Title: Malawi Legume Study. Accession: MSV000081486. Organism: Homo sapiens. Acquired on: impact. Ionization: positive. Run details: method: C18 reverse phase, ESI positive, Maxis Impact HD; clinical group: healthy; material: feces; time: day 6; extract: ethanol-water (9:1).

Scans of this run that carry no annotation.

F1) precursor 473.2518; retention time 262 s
{"productMz": [357.275,358.278,89.058,161.130,133.084,289.212,375.293,102.067,359.285,207.141,80.054,177.111,195.133,121.100,221.144,419.217,185.135,145.098,181.123,261.184,189.049], "rel": [100,20,11,8,7,6,6,6,5,5,5,4,4,4,4,4,3,3,3,3,3]}

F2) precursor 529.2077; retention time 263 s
{"productMz": [89.058,80.053,133.085,177.109,124.079,102.067,146.093,144.078,519.921,166.089,175.084,221.116,221.138,139.053,136.076,357.276,189.046,265.141,196.084,277.091,328.164,204.083,87.039,199.124,218.095,168.101,481.258,159.103], "rel": [100,60,52,49,47,32,22,17,13,12,12,12,12,11,11,11,11,11,10,10,10,10,10,9,9,9,9,8]}

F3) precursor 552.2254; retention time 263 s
{"productMz": [529.209,133.084,89.058,530.214,413.234,511.199,177.110,124.079,102.066,493.189,395.225,80.054,155.098,431.242,146.095,221.136,531.210,512.202,552.222,188.101,449.253,87.042,166.086,432.250,199.123,168.104,131.069,265.162], "rel": [100,33,33,30,28,26,23,17,16,16,13,13,12,10,9,8,8,7,6,6,6,5,5,5,5,5,4,4]}

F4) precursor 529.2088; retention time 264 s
{"productMz": [133.084,89.058,124.079,102.066,80.053,177.109,175.087,144.075,166.090,146.095,87.040,168.107,232.125,134.089,221.132,233.782,199.125,210.115,529.211,152.058,413.245,174.073,190.096,209.950,188.101,200.124,271.129,527.297], "rel": [100,96,50,41,38,31,24,24,19,19,16,16,15,14,13,13,13,11,11,10,9,9,9,9,8,8,8,8]}

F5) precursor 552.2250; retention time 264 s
{"productMz": [529.210,511.200,413.233,530.212,133.084,89.058,431.245,395.223,124.080,493.187,414.238,155.098,531.211,177.109,512.202,166.088,102.066,188.102,221.135,199.124,494.189,144.076,146.093,80.055,87.043,396.231], "rel": [100,30,29,25,19,17,15,14,13,11,10,8,8,8,8,7,6,6,6,5,5,5,4,4,4,4]}

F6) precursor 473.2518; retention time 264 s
{"productMz": [357.276,358.281,375.284,149.129,163.144,201.160,215.176,135.116,175.146,195.139,358.216,147.112,189.058,239.174,133.101], "rel": [100,42,12,7,7,6,6,6,5,5,4,4,4,4,3]}

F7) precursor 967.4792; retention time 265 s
{"productMz": [397.267,398.265,357.278,967.485,495.230,415.283,380.261,869.512,379.244,399.271,936.935,299.137,888.538,325.096,854.876,375.284,299.195,465.253,664.780,887.794,392.328,623.019,736.996,871.535,124.078,212.135,774.115,887.515], "rel": [100,31,22,16,13,10,6,6,6,6,5,5,5,4,4,4,4,4,4,4,4,4,4,4,4,4,4,4]}

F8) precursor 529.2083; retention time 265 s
{"productMz": [133.086,177.114,89.057,124.080,102.065,155.098,357.275,413.234,168.111,189.050,207.051,525.962,80.054,146.090,359.270,265.144,111.068,265.172,139.049,147.041,271.122,178.055,189.086,269.117,366.135,383.129,395.229,417.245], "rel": [100,79,61,58,53,25,25,23,20,20,18,18,18,17,16,15,14,13,12,12,12,12,11,11,11,11,11,11]}

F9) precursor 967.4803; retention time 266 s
{"productMz": [397.265,398.274,967.482,415.270,495.235,357.279,869.501,379.245,889.523,397.214,399.270,146.099,887.518,781.372,892.985,433.294,488.172,870.531,477.199,863.278,158.987,752.649,153.119,229.190,237.118,392.310,492.238,820.217], "rel": [100,20,15,14,12,11,8,6,6,6,5,5,5,5,5,4,4,4,4,4,4,4,3,3,3,3,3,3]}

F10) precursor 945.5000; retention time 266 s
{"productMz": [357.275,575.249,358.277,275.199,811.506,357.226,384.138,235.170,385.316,339.268,149.131,829.519,210.907,576.258,858.454,193.170,731.548,866.540,943.319,177.130,375.295], "rel": [100,27,23,7,5,5,4,4,4,4,4,4,4,4,4,4,3,3,3,3,3]}

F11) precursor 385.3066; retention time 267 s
{"productMz": [385.310,145.100,159.115,149.128,163.111,365.113,85.026,174.142,295.228,199.150,93.065,97.104,166.127,90.056,368.283,349.286,223.171,369.210,79.056,241.192,110.100,369.237,147.113,383.209,151.110,279.207,91.054,92.098], "rel": [100,16,15,14,13,13,13,13,12,12,12,12,12,12,11,11,10,10,10,10,9,9,9,9,9,9,8,8]}

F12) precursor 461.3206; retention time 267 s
{"productMz": [461.318,168.110,147.119,215.165,311.122,431.862,261.055,124.084,234.134,171.118,164.984,418.765,449.683,193.199,204.984,234.995,394.052,133.080,193.036,337.689,391.264,409.272,182.076,299.152,341.193,355.256,435.970,459.313], "rel": [100,9,8,7,7,7,7,7,7,6,6,6,6,6,6,6,6,5,5,5,5,5,5,5,5,5,5,5]}

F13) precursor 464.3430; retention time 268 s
{"productMz": [464.347,462.322,461.313,168.107,223.122,430.311,219.106,413.322,231.178,238.182,429.293,293.003,97.062,198.892,145.102,153.087,169.128,434.128,129.133,136.075,361.014,408.321,416.140,188.982,152.053,356.129,365.208,326.945], "rel": [100,13,11,8,8,7,7,7,6,6,6,6,6,6,5,5,5,5,5,5,5,5,5,5,5,5,5,5]}

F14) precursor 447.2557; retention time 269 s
{"productMz": [447.257,137.045,429.248,429.289,406.310,430.251,154.094,253.196,445.228,150.071,391.292,412.843,146.069,395.194,332.886,292.947,297.154,412.127,265.900,390.191,395.660,212.145,290.912,306.264,372.145,121.063,293.135,301.054], "rel": [100,45,27,21,10,10,7,6,6,6,6,6,6,5,5,5,5,5,5,5,5,4,4,4,4,4,4,4]}

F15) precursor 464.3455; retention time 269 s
{"productMz": [464.341,462.318,461.343,319.146,431.366,391.298,337.005,379.101,403.326,405.664,426.749,460.081,109.095,155.103,279.205,355.215,455.700,120.081,150.098,153.051,209.060,428.209,462.282,256.219,284.074,144.093,187.005,292.110], "rel": [100,11,10,8,7,7,6,6,6,6,6,6,5,5,5,5,5,5,5,5,5,5,5,5,5,5,5,5]}

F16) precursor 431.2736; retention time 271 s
{"productMz": [431.274,429.266,408.469,429.227,284.137,310.233,429.311,413.299,136.057,271.207,415.316,413.232,162.117,137.136,343.189,357.283,95.083,208.929,395.964,275.164,321.151,86.096,240.098,143.087,382.835,416.255,148.124,200.154], "rel": [100,12,5,4,4,3,3,3,3,3,3,3,3,2,2,2,2,2,2,2,2,2,2,2,2,2,2,2]}

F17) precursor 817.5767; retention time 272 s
{"productMz": [355.261,373.271,356.265,817.577,374.275,799.564,391.280,337.251,245.153,800.571,213.163], "rel": [100,54,26,17,16,5,4,4,4,3,3]}

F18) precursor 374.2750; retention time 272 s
{"productMz": [355.261,356.264,239.178,374.274,245.152,213.163,145.100,254.201,337.251,159.116,199.147,273.183,185.132,227.179,119.086,171.115,357.268,255.209], "rel": [100,28,11,10,8,7,6,6,6,5,5,4,4,4,4,4,4,3]}

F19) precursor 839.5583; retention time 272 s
{"productMz": [431.274,432.277,839.560,355.262,449.284,433.280,356.264,632.410,373.271,465.249], "rel": [100,26,16,8,7,5,4,4,4,3]}

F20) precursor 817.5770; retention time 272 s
{"productMz": [355.261,373.271,356.264,817.576,374.274,799.567,391.283,213.163,357.267,337.250,245.152], "rel": [100,56,25,20,15,5,5,4,4,3,3]}

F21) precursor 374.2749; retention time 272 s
{"productMz": [355.261,356.264,239.178,374.275,245.152,145.100,213.162,199.146,254.201,159.116,337.250,227.178,185.131,171.116,273.183], "rel": [100,28,9,9,7,6,6,6,5,5,5,4,4,3,3]}

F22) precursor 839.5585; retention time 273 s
{"productMz": [431.275,432.278,839.557,449.285,355.262,433.279,356.264], "rel": [100,28,21,7,7,4,3]}

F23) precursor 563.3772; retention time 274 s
{"productMz": [563.371,89.057,133.085,221.134,561.305,561.260,264.137,463.118,552.197,469.249,80.054,371.118,115.075,298.671,449.245,555.112,188.096,228.800,280.125,155.091,140.067,221.032,457.304,515.218,532.283,243.200,437.241,463.207], "rel": [100,13,10,10,8,7,7,7,6,6,6,6,5,5,5,5,5,5,5,5,4,4,4,4,4,4,4,4]}

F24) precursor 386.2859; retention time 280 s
{"productMz": [386.289,85.027,361.025,384.332,157.100,384.269,337.215,368.138,384.682,276.831,369.245,203.149,360.165,191.179,150.005,86.095,122.031,145.047,355.685,147.109,161.133,343.237,352.032,366.313,136.022,250.866,257.234,303.024], "rel": [100,30,10,10,9,9,8,8,8,7,6,6,6,5,5,5,5,5,5,4,4,4,4,4,4,4,4,4]}

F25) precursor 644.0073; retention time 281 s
{"productMz": [644.010,641.023,102.068,424.788,525.305,469.315,556.014,256.984,471.308,582.015,82.074,190.007,201.109,223.095,537.952,271.168,301.210,623.089,642.369,589.596,632.133,546.083,610.446,459.734,623.384,133.084,321.205,338.370], "rel": [100,10,10,9,8,8,8,7,7,7,7,7,7,7,7,6,6,6,6,6,6,6,6,6,6,5,5,5]}

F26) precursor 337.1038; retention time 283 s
{"productMz": [337.106,317.166,335.221,318.149,123.039,297.077,174.057,232.048,106.060,165.062,195.054,218.027,221.155,209.083,161.066,174.880,135.114,181.919,185.133,197.130,246.912,314.119,333.061,135.063,234.962,257.142,271.042,313.197], "rel": [100,15,15,9,8,8,7,7,7,7,7,7,7,6,6,6,5,5,5,5,5,5,5,5,5,5,5,5]}

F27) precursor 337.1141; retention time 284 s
{"productMz": [238.071,208.175,292.084,157.079,279.196,257.007,327.141,335.219,199.099,329.676,208.140,165.096,220.137,271.009,192.880,278.185,308.670,245.218,211.092,275.157,281.990,314.164], "rel": [100,89,81,75,72,69,69,69,67,67,64,58,58,58,53,50,50,47,44,44,44,44]}

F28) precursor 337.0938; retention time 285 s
{"productMz": [331.211,326.929,204.057,257.129,293.715,150.012,282.110,301.015,160.087,189.046,143.118,256.159,313.099,79.053,121.101,259.046,317.168,259.128,335.224,267.033,296.087,193.074,320.221,121.029,142.016,326.172,328.905,141.019], "rel": [100,83,77,69,69,67,62,60,58,58,56,56,56,54,54,52,52,50,50,48,48,44,44,42,42,42,42,37]}

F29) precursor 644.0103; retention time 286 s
{"productMz": [644.010,602.014,541.189,640.995,557.128,133.084,130.986,269.142,117.996,445.192,627.475,177.106,571.166,574.987,180.973,182.966,459.280,102.070,132.079,193.098,128.949,578.418,193.030,255.142,120.047,131.007,145.016,187.039], "rel": [100,16,15,13,13,12,11,11,11,11,11,9,9,9,9,9,9,8,8,8,8,8,8,8,7,7,7,7]}

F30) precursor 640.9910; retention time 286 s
{"productMz": [133.087,168.106,149.016,582.004,640.995,89.060,357.306,292.904,339.231,262.109,580.439,255.157,530.528,313.104,477.540,589.446,140.068,192.100,343.345,444.090,479.138,124.080,361.069,542.013,110.035,207.059,459.972,300.832], "rel": [100,66,58,57,51,47,47,46,43,42,42,41,39,36,36,36,35,35,34,34,34,33,33,33,31,31,31,30]}

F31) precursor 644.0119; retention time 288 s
{"productMz": [644.014,133.089,146.096,602.026,155.101,640.171,508.918,398.286,583.740,606.291,167.932,641.768,99.985,622.034,141.072,207.119,345.147,456.100,603.437,454.170,148.098,248.136,550.116,641.515,253.132,136.068,221.144,313.800], "rel": [100,35,24,22,21,15,13,12,12,11,10,10,10,10,10,10,10,10,10,10,9,9,9,9,9,9,9,9]}

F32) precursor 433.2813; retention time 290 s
{"productMz": [433.278,137.046,415.271,413.303,431.320,414.312,139.049,138.046,416.272,409.467,398.222,145.106,123.119,136.061,420.515,295.250,173.098,334.848,409.972,415.317,157.094,415.753,141.130,199.126,430.957,223.155,421.429,146.998], "rel": [100,100,27,24,13,10,10,9,9,7,6,6,5,5,5,5,5,4,4,4,4,4,4,4,4,4,4,4]}

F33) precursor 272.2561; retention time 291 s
{"productMz": [254.248,224.241,255.247,110.096,92.030,230.248,253.140,256.264,147.118,183.167,97.100,218.870,224.946,195.989,262.160,156.167,235.968,81.068,121.102,227.068,237.214,240.183,240.138,243.099,109.100,254.197,84.958,119.090], "rel": [100,24,13,13,8,8,7,7,7,7,7,7,7,7,7,6,6,6,6,6,6,6,5,5,5,5,5,5]}

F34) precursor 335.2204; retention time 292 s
{"productMz": [335.225,209.908,228.005,313.123,315.201,292.902,216.126,224.995,249.065,128.995,178.904,225.184,116.069,204.098,254.114,96.088,283.072,333.199,241.217,326.908,230.175,329.190], "rel": [100,11,9,9,8,7,7,7,7,6,6,6,6,5,5,5,5,5,5,5,4,4]}

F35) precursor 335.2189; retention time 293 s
{"productMz": [335.220,331.224,237.000,177.992,333.168,260.981,319.148,136.931,146.998,223.020,219.054,224.936,298.253,333.205,195.037,267.134,313.059,145.095,330.017,246.909,263.177], "rel": [100,7,7,6,5,5,5,5,5,5,4,4,4,4,4,4,4,3,3,3,3]}

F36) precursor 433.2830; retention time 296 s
{"productMz": [137.046,433.286,399.310,202.021,279.232,415.248,141.128,156.068,165.099,226.024,123.113,209.150,423.317,422.456,169.993,211.061,370.872,95.085,306.222,431.314,148.081,364.420,134.961,202.932,323.144,369.194,413.979,415.220], "rel": [100,87,6,6,6,6,6,6,5,5,5,5,5,5,5,5,5,4,4,4,4,4,4,4,4,4,4,4]}

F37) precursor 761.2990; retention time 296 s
{"productMz": [475.172,299.137,476.179,184.076,451.039,759.306,238.110,300.144,477.177,756.423,457.159,367.353,139.861,388.313,422.188,691.999,177.109,364.021,576.558,739.738,758.926,470.695,433.311,476.134,161.134,497.079,578.592,716.040], "rel": [100,95,23,20,17,17,16,15,13,12,12,11,11,11,11,11,10,10,10,9,9,9,9,9,8,8,8,8]}

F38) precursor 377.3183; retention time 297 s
{"productMz": [377.314,360.294,294.245,188.145,149.055,270.780,262.992,331.219,86.096,121.105,118.055,210.152,235.122,232.206,255.218,306.080,355.093,361.293,366.007,236.163,373.964,339.056,276.244,174.133,183.942,270.150,315.303,337.136], "rel": [100,35,29,9,7,7,6,6,6,6,6,6,6,5,5,5,5,5,5,5,5,5,5,5,5,5,5,5]}

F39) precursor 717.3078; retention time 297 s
{"productMz": [299.140,300.143,301.144,431.175,257.127,421.858,303.354,586.274,396.044,566.125,702.974,585.264,618.779,151.007,195.011,299.083,445.855,692.004,99.987,286.125,365.398,432.205,587.267,307.103,86.096,133.087,254.137,196.114], "rel": [100,22,17,12,8,8,7,7,7,7,7,7,7,6,6,6,6,6,6,6,6,6,6,6,5,5,5,5]}

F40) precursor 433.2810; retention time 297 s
{"productMz": [137.047,433.280,279.233,415.275,243.937,409.492,425.289,138.051,259.206,267.209,410.111,212.965,347.880,413.209,164.987,337.096,237.032,318.999,176.134,328.932,350.197,134.098,196.925,373.180,429.223,109.098,226.070,238.179], "rel": [100,64,14,14,10,9,9,9,9,8,7,7,7,7,6,6,6,6,6,6,6,6,6,6,6,5,5,5]}

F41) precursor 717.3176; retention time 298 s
{"productMz": [299.137,585.263,431.185,300.141,586.273,432.184,240.128,405.033,287.147,680.402,271.150,316.164,346.132,437.028,584.264], "rel": [100,17,15,14,9,8,5,4,4,3,3,3,3,3,3]}

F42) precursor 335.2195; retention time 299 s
{"productMz": [335.221,159.066,333.221,283.143,196.982,239.154,145.027,290.922,327.736,318.252,284.097,291.104,317.221,307.088,324.138,298.268,253.953,304.107], "rel": [100,9,8,7,7,7,6,6,6,6,6,5,5,5,5,5,4,4]}

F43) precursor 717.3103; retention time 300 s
{"productMz": [299.141,431.185,300.143,432.185,585.273,251.081,212.135,413.178,395.969,216.092,586.261,622.026,701.321,717.306,556.936,413.103,229.148,529.750,211.882,469.283,240.129,714.354,513.302,599.642,688.865,253.740,627.230,179.139], "rel": [100,26,25,21,17,8,7,7,6,6,6,6,6,6,6,6,6,6,5,5,5,5,4,4,4,4,4,4]}

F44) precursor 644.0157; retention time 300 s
{"productMz": [644.014,133.086,190.121,602.018,469.266,563.092,232.127,638.037,392.863,574.747,166.089,593.002,177.166,290.924,199.090,508.180,600.150,75.036,189.100,277.029,585.299,426.343,497.900,577.028,240.907,244.926,245.035,307.197], "rel": [100,14,11,10,9,9,9,9,8,8,8,8,7,7,7,7,7,6,6,6,6,6,6,6,6,6,6,6]}

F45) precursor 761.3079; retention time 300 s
{"productMz": [299.141,475.172,184.077,297.121,476.170,257.119,237.950,654.062,255.158,179.093,761.302,143.071,476.136,548.352,592.072,609.221,196.117,447.672,545.611,585.701,294.180,456.168,130.068,168.066,551.936,592.699,175.096,374.259], "rel": [100,44,18,16,16,10,10,9,8,8,8,8,8,8,8,8,7,7,7,7,7,7,7,7,7,7,6,6]}

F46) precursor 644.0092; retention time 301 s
{"productMz": [644.006,622.025,177.112,189.063,590.703,370.378,547.007,627.900,507.136,248.801,522.209,213.792,599.177,133.090,525.118,641.596,445.080,199.078,283.178,508.072,204.081,210.148,572.200,587.265,119.081,155.100,428.767,429.230], "rel": [100,16,15,14,14,14,13,12,11,11,11,11,11,10,10,10,10,10,10,10,9,9,9,9,9,9,9,9]}

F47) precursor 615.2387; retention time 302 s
{"productMz": [615.245,299.137,133.086,245.942,227.120,256.124,604.295,604.032,571.277,613.326,300.140,244.935,449.181,505.325,142.091,282.753,404.709,613.408,613.174,435.808,527.690,173.124,254.139,303.140,215.177,285.148,437.171,258.778], "rel": [100,65,29,21,18,17,16,15,14,14,14,14,13,13,12,12,12,12,12,11,11,11,11,11,10,10,10,10]}

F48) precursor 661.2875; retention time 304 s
{"productMz": [661.287,300.142,299.140,659.377,597.317,133.081,235.797,215.091,369.190,457.516,212.124,271.145,124.079,255.116,195.959,334.077,479.289,659.218,484.175,647.492,261.097,636.937,177.114,190.101,220.905,256.116,399.232,487.081], "rel": [100,20,20,12,11,11,10,10,10,9,9,9,9,8,8,8,8,8,8,8,7,7,7,7,7,7,7,7]}

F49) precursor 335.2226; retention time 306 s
{"productMz": [335.218,133.093,250.903,159.974,295.962,195.140,314.837,249.083,280.908,126.004,139.051,209.121,266.852,84.955,224.064,294.243,313.042,95.058,233.104,247.075,299.133,135.082,272.079,314.781,237.982,308.902,333.201], "rel": [100,7,6,5,5,5,5,5,4,4,4,4,4,4,4,4,4,4,4,4,4,4,3,3,3,3,3]}

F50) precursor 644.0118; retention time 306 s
{"productMz": [644.010,641.003,168.107,585.888,152.113,478.512,581.070,641.350,599.991,363.064,332.925,602.020,172.947,631.530,282.025,301.841,369.157,146.093,221.145,231.003,133.082,642.009,190.040,529.315,177.119,272.099,279.178,629.235], "rel": [100,11,6,6,6,5,5,5,5,5,5,5,4,4,4,4,4,4,4,4,4,4,4,4,3,3,3,3]}

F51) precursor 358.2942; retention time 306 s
{"productMz": [358.299,85.026,299.224,247.944,356.273,332.216,331.996,81.067,262.065,203.053,133.034,298.023,287.034,233.161,143.048,233.078,195.982,313.210,330.157,330.199,123.080,219.182,229.063,113.033,201.026,321.211,221.149,304.880], "rel": [100,31,10,9,8,8,7,7,7,7,6,6,6,6,6,6,5,5,5,5,5,5,5,5,5,5,5,5]}
